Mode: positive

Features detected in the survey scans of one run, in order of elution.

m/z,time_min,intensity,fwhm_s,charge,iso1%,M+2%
672.528,14.53,3.7e1,11,-,-,-
482.413,14.54,9.6e1,14,-,-,-
552.541,14.54,3.2e1,8,-,-,-
426.404,14.54,3.0e1,5,-,-,-
454.373,14.55,5.5e1,6,-,-,-
478.441,14.55,5.5e1,15,-,-,-
335.283,14.55,4.6e1,8,-,-,-
483.407,14.55,3.3e1,7,-,-,-
572.440,14.56,5.8e1,7,-,-,-
529.441,14.56,5.4e1,5,-,-,-
540.450,14.56,4.5e1,4,-,-,-
396.342,14.56,4.4e1,19,-,-,-
659.507,14.56,3.6e1,5,-,-,-
401.291,14.56,3.2e1,6,-,-,-
628.516,14.57,4.6e1,4,-,-,-
380.333,14.57,3.6e1,7,-,-,-
548.514,14.57,3.3e1,11,-,-,-
477.423,14.57,3.2e1,12,-,-,-
186.979,14.58,7.6e1,7,-,-,-
480.448,14.58,5.5e1,8,-,-,-
366.319,14.58,5.1e1,7,-,-,-
524.516,14.58,3.3e1,6,-,-,-
452.413,14.59,9.7e1,13,-,-,-
440.427,14.59,4.5e1,16,-,-,-
367.188,14.59,3.8e1,5,-,-,-
659.522,14.59,3.7e1,3,-,-,-
421.348,14.59,3.5e1,9,-,-,-
436.389,14.59,3.4e1,13,-,-,-
536.517,14.59,3.1e1,5,-,-,-
450.409,14.60,4.3e1,6,-,-,-
534.493,14.60,3.3e1,10,-,-,-
604.585,14.60,3.3e1,6,-,-,-
462.409,14.60,4.0e1,6,-,-,-
443.331,14.61,4.1e1,6,-,-,-
102.128,14.62,5.1e1,12,-,-,-
674.474,14.62,5.0e1,7,-,-,-
100.012,14.62,4.2e1,51,-,-,-
527.434,14.62,4.0e1,8,-,-,-
475.421,14.62,3.9e1,3,-,-,-
478.432,14.63,7.5e1,3,-,-,-
453.409,14.63,4.5e1,9,-,-,-
223.989,14.64,7.7e1,47,-,-,-
439.389,14.64,4.1e1,4,-,-,-
102.507,14.64,3.7e1,15,-,-,-
552.549,14.64,3.0e1,4,-,-,-
141.987,14.65,6.8e1,11,-,-,-
556.449,14.65,4.7e1,3,-,-,-
514.447,14.65,3.8e1,5,-,-,-
467.440,14.65,3.2e1,6,-,-,-
483.424,14.65,4.1e1,7,-,-,-
504.460,14.65,3.7e1,3,-,-,-
174.959,14.65,3.2e1,9,-,-,-
482.401,14.66,7.9e1,4,-,-,-
506.467,14.66,4.6e1,7,-,-,-
527.443,14.66,3.9e1,9,-,-,-
487.374,14.66,3.9e1,8,-,-,-
542.439,14.67,5.1e1,11,-,-,-
466.436,14.68,9.7e1,22,-,-,-
478.439,14.68,7.1e1,3,-,-,-
464.425,14.68,5.4e1,4,-,-,-
576.556,14.68,3.7e1,3,-,-,-
451.400,14.68,3.4e1,9,-,-,-
463.401,14.68,3.0e1,14,-,-,-
149.956,14.69,5.1e1,19,-,-,-
550.528,14.69,4.5e1,11,-,-,-
394.345,14.69,4.2e1,4,-,-,-
521.487,14.69,3.5e1,2,-,-,-
439.399,14.70,3.9e1,8,-,-,-
654.341,14.70,3.5e1,5,-,-,-
556.442,14.71,4.7e1,6,-,-,-
566.561,14.71,4.2e1,6,-,-,-
637.306,14.72,1.2e2,7,1,47,-
476.425,14.72,5.8e1,18,-,-,-
638.304,14.72,4.9e1,4,-,-,-
516.447,14.72,4.4e1,8,-,-,-
462.403,14.72,3.6e1,8,-,-,-
165.990,14.72,3.2e1,15,-,-,-
377.323,14.72,3.2e1,8,-,-,-
453.420,14.73,3.9e1,5,-,-,-
469.312,14.73,3.3e1,4,-,-,-
182.962,14.74,9.4e1,4,-,-,-
746.561,14.74,5.3e1,18,-,-,-
442.440,14.74,3.5e1,12,-,-,-
419.356,14.74,3.1e1,4,-,-,-
465.399,14.75,5.5e1,4,-,-,-
469.321,14.75,5.3e1,5,-,-,-
584.472,14.75,3.9e1,5,-,-,-
481.448,14.75,3.5e1,8,-,-,-
523.474,14.75,3.1e1,4,-,-,-
604.587,14.75,3.0e1,6,-,-,-
484.387,14.76,9.8e1,26,-,-,-
478.432,14.76,8.0e1,5,-,-,-
702.538,14.76,7.0e1,9,-,-,-
422.362,14.76,3.8e1,4,-,-,-
453.414,14.76,3.8e1,3,-,-,-
716.548,14.76,3.1e1,7,-,-,-
615.494,14.77,4.3e1,4,-,-,-
485.396,14.77,3.6e1,6,-,-,-
492.447,14.78,7.9e1,5,-,-,-
475.408,14.78,5.3e1,17,-,-,-
538.533,14.78,4.4e1,15,1,38,-
618.600,14.78,3.4e1,9,-,-,-
659.505,14.79,4.3e1,5,-,-,-
245.881,14.80,3.6e1,13,-,-,-
790.597,14.80,3.4e1,9,-,-,-
658.512,14.81,7.7e1,14,-,-,-
504.452,14.81,5.2e1,9,-,-,-
550.520,14.81,4.1e1,3,-,-,-
422.377,14.81,3.8e1,5,-,-,-
286.911,14.81,3.6e1,9,-,-,-
494.476,14.82,6.0e1,7,-,-,-
401.287,14.82,5.4e1,9,-,-,-
540.452,14.82,5.1e1,8,-,-,-
584.484,14.82,4.9e1,5,-,-,-
481.454,14.82,4.4e1,3,-,-,-
473.358,14.82,3.6e1,5,-,-,-
523.503,14.82,3.1e1,4,-,-,-
452.403,14.82,9.0e1,4,-,-,-
556.458,14.82,5.0e1,7,-,-,-
540.442,14.82,5.0e1,12,1,57,-
552.535,14.82,4.4e1,5,-,-,-
436.396,14.82,4.3e1,5,-,-,-
606.592,14.82,4.3e1,15,-,-,-
141.984,14.83,9.0e1,18,-,-,-
534.498,14.83,4.2e1,11,-,-,-
522.499,14.83,3.9e1,11,-,-,-
574.524,14.83,3.9e1,14,-,-,-
716.561,14.83,3.8e1,12,-,-,-
572.436,14.84,6.2e1,3,-,-,-
512.410,14.84,5.8e1,7,-,-,-
562.524,14.84,4.7e1,7,-,-,-
394.348,14.84,4.6e1,20,-,-,-
379.302,14.84,3.7e1,14,-,-,-
427.383,14.84,3.3e1,7,-,-,-
414.413,14.84,3.2e1,6,-,-,-
614.494,14.85,9.0e1,16,-,-,-
182.964,14.86,1.0e2,19,-,-,-
506.471,14.86,6.9e1,12,-,-,-
790.588,14.86,4.0e1,8,-,-,-
528.420,14.87,1.0e2,24,-,-,-
578.561,14.87,5.1e1,8,-,-,-
145.957,14.87,4.6e1,19,-,-,-
477.417,14.87,3.3e1,6,-,-,-
580.577,14.87,3.3e1,3,-,-,-
492.457,14.87,7.9e1,17,-,-,-
454.372,14.87,6.3e1,5,-,-,-
534.510,14.87,4.8e1,4,-,-,-
448.378,14.87,3.9e1,5,-,-,-
531.470,14.87,3.7e1,5,-,-,-
703.533,14.87,3.6e1,4,-,-,-
443.336,14.87,3.4e1,4,-,-,-
466.430,14.88,8.2e1,5,-,-,-
366.319,14.88,5.9e1,15,-,-,-
112.518,14.88,5.9e1,88,-,-,-
475.412,14.88,5.4e1,4,-,-,-
532.477,14.88,5.1e1,7,-,-,-
396.335,14.88,5.0e1,13,-,-,-
144.985,14.88,4.9e1,22,-,-,-
604.584,14.88,3.4e1,5,-,-,-
608.603,14.88,3.0e1,3,-,-,-
452.405,14.89,9.1e1,6,-,-,-
529.440,14.90,5.6e1,3,-,-,-
498.501,14.90,3.4e1,8,-,-,-
557.458,14.90,3.4e1,4,-,-,-
476.417,14.91,5.5e1,7,-,-,-
590.567,14.91,4.2e1,16,-,-,-
616.461,14.91,3.9e1,6,-,-,-
469.462,14.91,3.4e1,4,-,-,-
511.402,14.91,3.3e1,4,-,-,-
502.430,14.92,4.9e1,6,-,-,-
543.463,14.92,4.2e1,4,-,-,-
513.414,14.92,3.4e1,4,-,-,-
494.810,14.92,3.3e1,7,-,-,-
552.536,14.93,5.7e1,5,-,-,-
496.418,14.93,5.6e1,4,-,-,-
421.350,14.93,4.4e1,19,-,-,-
470.461,14.93,4.0e1,3,-,-,-
632.609,14.93,3.9e1,9,-,-,-
648.639,14.93,3.3e1,10,-,-,-
494.470,14.94,8.6e1,8,1,53,-
512.416,14.94,8.1e1,7,-,-,-
540.455,14.94,6.3e1,7,-,-,-
479.435,14.94,5.2e1,15,-,-,-
423.343,14.94,4.4e1,6,-,-,-
559.508,14.94,3.1e1,7,-,-,-
143.962,14.95,1.0e2,69,-,-,-
485.399,14.95,4.5e1,4,-,-,-
596.611,14.95,3.3e1,10,-,-,-
241.887,14.95,3.3e1,5,-,-,-
433.347,14.95,3.2e1,4,-,-,-
528.427,14.96,9.7e1,4,-,-,-
498.401,14.96,7.9e1,20,1,39,-
424.374,14.96,6.9e1,6,-,-,-
532.490,14.96,5.8e1,7,-,-,-
578.552,14.96,4.9e1,5,-,-,-
456.458,14.96,4.9e1,16,-,-,-
564.543,14.97,6.1e1,10,-,-,-
450.398,14.97,5.0e1,5,-,-,-
488.418,14.97,3.9e1,11,-,-,-
427.383,14.97,3.1e1,4,-,-,-
542.444,14.98,5.9e1,5,-,-,-
507.471,14.98,5.4e1,11,-,-,-
560.510,14.98,4.3e1,10,-,-,-
565.547,14.98,3.7e1,9,-,-,-
507.462,14.98,5.4e1,4,-,-,-
620.607,14.98,4.2e1,5,-,-,-
618.590,14.98,3.9e1,8,-,-,-
513.421,14.98,3.9e1,8,-,-,-
608.610,14.98,3.8e1,7,-,-,-
610.622,14.98,3.4e1,4,-,-,-
455.436,14.98,3.0e1,4,-,-,-
552.544,14.99,5.4e1,4,-,-,-
380.329,14.99,4.6e1,14,-,-,-
588.542,14.99,4.3e1,4,-,-,-
622.633,14.99,3.6e1,5,-,-,-
644.496,14.99,3.6e1,4,-,-,-
442.439,14.99,3.6e1,5,-,-,-
286.908,14.99,3.4e1,6,-,-,-
520.479,15.00,8.7e1,4,-,-,-
410.353,15.00,8.2e1,29,-,-,-
401.292,15.00,5.0e1,8,-,-,-
487.372,15.00,4.8e1,7,-,-,-
615.503,15.00,4.7e1,3,-,-,-
545.484,15.00,3.9e1,8,-,-,-
672.540,15.00,3.3e1,4,-,-,-
470.468,15.01,5.3e1,6,-,-,-
606.591,15.01,4.8e1,8,-,-,-
519.464,15.01,4.2e1,4,-,-,-
557.472,15.01,4.0e1,8,-,-,-
102.509,15.01,3.8e1,34,-,-,-
435.369,15.01,3.7e1,6,-,-,-
575.430,15.01,3.5e1,4,-,-,-
357.264,15.01,3.2e1,4,-,-,-
438.395,15.02,7.7e1,4,-,-,-
518.474,15.02,7.3e1,9,-,-,-
594.587,15.02,5.8e1,7,-,-,-
475.408,15.02,5.6e1,21,-,-,-
566.555,15.02,5.3e1,5,1,45,-
554.547,15.02,4.2e1,5,-,-,-
620.618,15.02,3.7e1,5,-,-,-
702.537,15.03,7.6e1,17,-,-,-
556.455,15.03,7.2e1,9,-,-,-
485.382,15.03,4.7e1,4,-,-,-
467.435,15.03,4.7e1,4,-,-,-
644.515,15.03,3.7e1,6,-,-,-
537.521,15.03,3.3e1,5,-,-,-
156.995,15.03,3.2e1,8,-,-,-
686.527,15.03,3.2e1,7,-,-,-
256.913,15.03,3.1e1,6,-,-,-
539.533,15.03,3.1e1,3,-,-,-
396.337,15.04,5.7e1,4,-,-,-
516.453,15.04,5.3e1,9,-,-,-
576.548,15.04,5.3e1,9,-,-,-
592.575,15.04,4.9e1,3,-,-,-
487.366,15.04,4.4e1,3,-,-,-
409.354,15.04,3.3e1,7,-,-,-
528.420,15.04,1.2e2,6,-,-,-
481.457,15.04,6.6e1,4,-,-,-
490.441,15.04,6.5e1,9,-,-,-
425.375,15.04,3.5e1,3,-,-,-
445.320,15.05,5.1e1,4,-,-,-
517.442,15.05,4.7e1,5,-,-,-
790.597,15.05,3.9e1,12,-,-,-
575.538,15.05,3.5e1,7,-,-,-
529.438,15.06,7.0e1,9,-,-,-
475.414,15.06,6.5e1,5,-,-,-
502.436,15.06,4.6e1,4,-,-,-
457.349,15.06,3.5e1,3,-,-,-
466.433,15.07,1.2e2,38,-,-,-
552.551,15.07,6.3e1,9,-,-,-
149.025,15.07,6.0e1,45,-,-,-
442.432,15.07,5.1e1,6,-,-,-
174.962,15.07,5.0e1,15,-,-,-
419.342,15.07,4.9e1,7,-,-,-
158.972,15.07,4.4e1,4,-,-,-
412.386,15.07,3.7e1,4,-,-,-
578.564,15.08,6.3e1,10,1,58,-
462.408,15.08,4.8e1,10,-,-,-
491.442,15.08,4.7e1,10,-,-,-
596.602,15.08,4.6e1,5,-,-,-
523.503,15.08,4.6e1,6,-,-,-
618.603,15.08,4.6e1,4,-,-,-
622.625,15.08,4.5e1,7,-,-,-
656.590,15.08,4.1e1,5,-,-,-
565.548,15.08,4.1e1,7,-,-,-
411.362,15.08,4.0e1,15,-,-,-
541.432,15.08,3.5e1,4,-,-,-
117.962,15.08,3.2e1,11,-,-,-
452.410,15.09,1.0e2,23,-,-,-
702.548,15.09,7.7e1,6,-,-,-
554.439,15.09,4.9e1,6,-,-,-
747.570,15.09,3.6e1,11,-,-,-
593.577,15.09,3.2e1,8,-,-,-
538.528,15.09,6.6e1,8,-,-,-
476.422,15.09,6.4e1,12,-,-,-
509.491,15.09,5.8e1,8,-,-,-
516.458,15.09,5.3e1,6,-,-,-
588.549,15.09,4.9e1,7,-,-,-
602.562,15.09,4.8e1,17,-,-,-
636.630,15.09,4.3e1,4,-,-,-
644.624,15.09,3.4e1,5,-,-,-
510.504,15.10,7.8e1,5,-,-,-
584.485,15.10,6.0e1,16,-,-,-
436.383,15.10,4.9e1,5,-,-,-
571.462,15.10,4.9e1,8,-,-,-
477.425,15.10,4.6e1,5,-,-,-
634.624,15.10,4.1e1,7,-,-,-
503.446,15.10,3.8e1,5,-,-,-
609.606,15.10,3.5e1,5,-,-,-
455.367,15.10,3.4e1,4,-,-,-
658.515,15.11,8.8e1,18,-,-,-
498.405,15.11,7.3e1,5,-,-,-
546.494,15.11,6.7e1,6,-,-,-
592.583,15.11,5.8e1,18,-,-,-
408.364,15.11,5.5e1,29,-,-,-
453.412,15.11,4.6e1,2,-,-,-
335.277,15.12,6.1e1,3,-,-,-
409.360,15.12,3.8e1,4,-,-,-
614.496,15.13,1.1e2,11,-,-,-
542.443,15.13,8.1e1,11,-,-,-
479.437,15.13,5.8e1,9,-,-,-
245.884,15.13,5.7e1,10,-,-,-
445.326,15.13,5.5e1,4,-,-,-
616.473,15.13,4.4e1,7,-,-,-
167.985,15.13,3.3e1,8,-,-,-
477.412,15.14,4.5e1,9,-,-,-
563.520,15.14,4.4e1,5,-,-,-
313.908,15.14,3.9e1,19,-,-,-
527.432,15.14,3.9e1,5,-,-,-
438.389,15.14,9.0e1,15,-,-,-
518.467,15.14,7.5e1,6,-,-,-
564.553,15.14,6.5e1,3,-,-,-
497.477,15.14,6.2e1,7,-,-,-
443.334,15.14,4.3e1,5,-,-,-
633.613,15.14,3.1e1,4,-,-,-
518.475,15.15,1.1e2,5,-,-,-
510.497,15.15,8.7e1,3,-,-,-
421.354,15.15,6.2e1,5,-,-,-
540.447,15.15,5.4e1,7,-,-,-
453.783,15.15,4.9e1,12,-,-,-
473.365,15.15,4.7e1,3,-,-,-
419.338,15.15,4.1e1,5,-,-,-
407.326,15.15,3.0e1,5,-,-,-
410.354,15.16,1.0e2,10,-,-,-
110.019,15.16,6.6e1,53,-,-,-
450.399,15.16,6.2e1,13,-,-,-
165.993,15.16,6.2e1,42,-,-,-
544.482,15.16,6.2e1,3,-,-,-
497.490,15.16,5.6e1,5,-,-,-
286.913,15.16,5.0e1,5,-,-,-
503.429,15.16,4.8e1,7,-,-,-
459.362,15.16,4.7e1,5,-,-,-
616.584,15.16,4.0e1,5,-,-,-
291.258,15.16,3.6e1,8,-,-,-
185.988,15.16,3.6e1,6,-,-,-
111.326,15.16,3.5e1,26,-,-,-
172.985,15.16,3.3e1,8,-,-,-
396.338,15.17,6.0e1,5,-,-,-
523.497,15.17,5.9e1,4,-,-,-
516.450,15.17,5.8e1,5,-,-,-
537.524,15.17,4.2e1,8,-,-,-
804.610,15.17,3.6e1,4,-,-,-
703.545,15.17,3.6e1,4,-,-,-
412.380,15.17,3.3e1,7,-,-,-
492.455,15.18,1.1e2,49,-,-,-
380.333,15.18,5.6e1,11,-,-,-
664.661,15.18,3.5e1,5,-,-,-
614.489,15.19,1.2e2,5,-,-,-
478.437,15.19,9.2e1,21,-,-,-
576.543,15.19,7.3e1,12,-,-,-
490.435,15.19,6.8e1,7,-,-,-
476.424,15.19,6.2e1,6,-,-,-
588.549,15.19,6.2e1,4,-,-,-
453.789,15.19,5.7e1,10,-,-,-
558.491,15.19,5.7e1,5,-,-,-
502.435,15.19,5.6e1,3,-,-,-
456.453,15.19,5.3e1,3,-,-,-
468.451,15.20,1.0e2,9,-,-,-
245.884,15.20,6.0e1,9,-,-,-
465.414,15.20,5.7e1,6,-,-,-
505.453,15.20,5.5e1,6,-,-,-
579.564,15.20,5.3e1,4,-,-,-
149.028,15.20,4.4e1,4,-,-,-
291.254,15.20,4.2e1,10,-,-,-
409.367,15.20,3.9e1,5,-,-,-
442.444,15.20,3.8e1,3,-,-,-
546.506,15.20,6.9e1,12,-,-,-
545.482,15.20,5.3e1,7,-,-,-
554.455,15.20,4.8e1,3,-,-,-
489.412,15.20,4.8e1,4,-,-,-
644.604,15.20,4.0e1,4,-,-,-
426.408,15.20,3.8e1,8,-,-,-
113.966,15.20,3.4e1,27,-,-,-
412.386,15.20,3.4e1,15,-,-,-
446.353,15.20,3.0e1,4,-,-,-
495.471,15.21,7.3e1,16,-,-,-
481.447,15.21,7.0e1,7,-,-,-
396.332,15.21,6.4e1,6,-,-,-
484.492,15.21,6.3e1,7,-,-,-
149.954,15.21,5.4e1,26,-,-,-
